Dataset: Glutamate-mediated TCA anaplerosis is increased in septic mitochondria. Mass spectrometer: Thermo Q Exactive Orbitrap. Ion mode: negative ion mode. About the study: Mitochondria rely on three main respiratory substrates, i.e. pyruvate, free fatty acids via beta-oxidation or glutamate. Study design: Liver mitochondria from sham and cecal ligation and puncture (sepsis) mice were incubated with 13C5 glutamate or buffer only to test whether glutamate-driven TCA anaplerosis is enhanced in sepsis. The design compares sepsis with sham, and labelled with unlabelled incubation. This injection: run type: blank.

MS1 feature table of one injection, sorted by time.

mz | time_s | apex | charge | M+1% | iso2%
298.240 | 1736 | 3.7e6 | 1 | 17 | -
587.509 | 1736 | 3.5e6 | 1 | 41 | -
339.164 | 1736 | 3.4e6 | 1 | 29 | -
125.061 | 1736 | 3.3e6 | - | - | -
93.035 | 1736 | 3.2e6 | - | - | -
107.050 | 1736 | 3.2e6 | - | - | -
145.087 | 1736 | 3.0e6 | - | - | -
359.198 | 1736 | 2.5e6 | - | - | -
278.120 | 1736 | 2.5e6 | - | - | -
594.512 | 1736 | 2.4e6 | 1 | 37 | -
170.059 | 1736 | 2.4e6 | - | - | -
412.272 | 1736 | 1.9e6 | - | - | -
269.177 | 1736 | 1.8e6 | - | - | -
414.287 | 1736 | 1.8e6 | - | - | -
193.160 | 1736 | 1.8e6 | - | - | -
311.082 | 1736 | 1.8e6 | - | - | -
333.208 | 1736 | 1.6e6 | - | - | -
334.240 | 1736 | 1.6e6 | - | - | -
370.204 | 1736 | 1.6e6 | - | - | -
279.234 | 1736 | 1.6e6 | - | - | -
122.025 | 1736 | 1.6e6 | - | - | -
508.377 | 1736 | 1.5e6 | - | - | -
440.351 | 1736 | 1.5e6 | - | - | -
259.192 | 1736 | 1.5e6 | - | - | -
307.138 | 1736 | 1.4e6 | - | - | -
405.313 | 1736 | 1.4e6 | - | - | -
608.491 | 1736 | 1.4e6 | - | - | -
345.219 | 1736 | 1.4e6 | - | - | -
615.540 | 1736 | 1.3e6 | - | - | -
303.234 | 1736 | 1.3e6 | - | - | -
500.315 | 1736 | 1.3e6 | - | - | -
325.170 | 1736 | 1.3e6 | - | - | -
347.222 | 1736 | 1.2e6 | - | - | -
195.140 | 1736 | 1.2e6 | - | - | -
398.293 | 1736 | 1.2e6 | - | - | -
554.481 | 1737 | 8.5e6 | 1 | 39 | -
582.512 | 1737 | 3.1e6 | 1 | 29 | -
630.450 | 1737 | 2.6e6 | 1 | 47 | -
198.150 | 1737 | 2.0e6 | - | - | -
610.507 | 1737 | 1.3e6 | - | - | -
321.256 | 1737 | 1.3e6 | - | - | -
362.234 | 1737 | 1.3e6 | - | - | -
303.245 | 1737 | 2.9e6 | - | - | -
348.232 | 1737 | 1.8e6 | - | - | -
435.324 | 1737 | 1.7e6 | - | - | -
686.511 | 1737 | 1.5e6 | - | - | -
702.506 | 1737 | 1.4e6 | - | - | -
268.115 | 1737 | 1.3e6 | - | - | -
150.129 | 1738 | 8.7e6 | 1 | 11 | -
349.250 | 1738 | 7.3e6 | 1 | 21 | -
483.455 | 1738 | 6.9e6 | 1 | 33 | -
343.297 | 1738 | 5.9e6 | 1 | 20 | -
367.298 | 1738 | 3.0e6 | - | - | -
356.318 | 1738 | 2.0e6 | - | - | -
646.481 | 1738 | 1.9e6 | - | - | -
318.208 | 1738 | 1.3e6 | - | - | -
654.543 | 1738 | 1.2e6 | - | - | -
287.235 | 1738 | 6.7e6 | 1 | 16 | -
575.456 | 1738 | 2.3e6 | 1 | 44 | -
294.208 | 1738 | 2.3e6 | - | - | -
511.486 | 1738 | 2.3e6 | 1 | 35 | -
429.239 | 1738 | 1.4e6 | - | - | -
383.256 | 1739 | 6.5e6 | 1 | 22 | -
182.155 | 1739 | 5.4e6 | - | - | -
599.549 | 1739 | 2.1e6 | 1 | 49 | -
265.193 | 1739 | 1.5e6 | - | - | -
317.140 | 1739 | 6.9e6 | 1 | 20 | -
297.113 | 1739 | 3.8e6 | - | - | -
237.150 | 1739 | 2.6e6 | - | - | -
381.277 | 1739 | 2.1e6 | - | - | -
184.171 | 1739 | 2.0e6 | - | - | -
372.327 | 1739 | 1.9e6 | - | - | -
351.186 | 1739 | 1.8e6 | - | - | -
670.574 | 1739 | 1.7e6 | 1 | 40 | -
355.261 | 1739 | 1.7e6 | - | - | -
336.255 | 1739 | 1.6e6 | - | - | -
393.219 | 1740 | 7.4e6 | 1 | 26 | -
229.160 | 1740 | 1.6e6 | - | - | -
446.293 | 1740 | 1.5e6 | - | - | -
569.398 | 1741 | 6.4e6 | 1 | 32 | -
91.022 | 1741 | 1.1e7 | - | - | -
297.048 | 1741 | 9.2e6 | 1 | 7 | 15
314.079 | 1741 | 6.5e6 | 1 | 10 | 10
441.335 | 1741 | 5.5e6 | 1 | 30 | -
107.017 | 1741 | 4.3e6 | - | - | -
293.180 | 1741 | 2.1e6 | - | - | -
226.182 | 1741 | 1.9e6 | - | - | -
397.308 | 1741 | 1.9e6 | - | - | -
295.240 | 1741 | 1.8e6 | - | - | -
298.048 | 1741 | 1.7e6 | - | - | -
366.277 | 1741 | 1.6e6 | - | - | -
236.166 | 1741 | 1.6e6 | - | - | -
196.098 | 1741 | 1.5e6 | - | - | -
108.996 | 1741 | 1.3e6 | - | - | -
477.397 | 1742 | 1.1e7 | 1 | 34 | 6
220.148 | 1742 | 9.5e6 | - | - | -
281.135 | 1742 | 9.4e6 | 1 | 12 | -
505.428 | 1742 | 5.3e6 | 1 | 33 | -
503.387 | 1742 | 1.9e6 | 1 | 39 | -
301.203 | 1742 | 1.8e6 | - | - | -
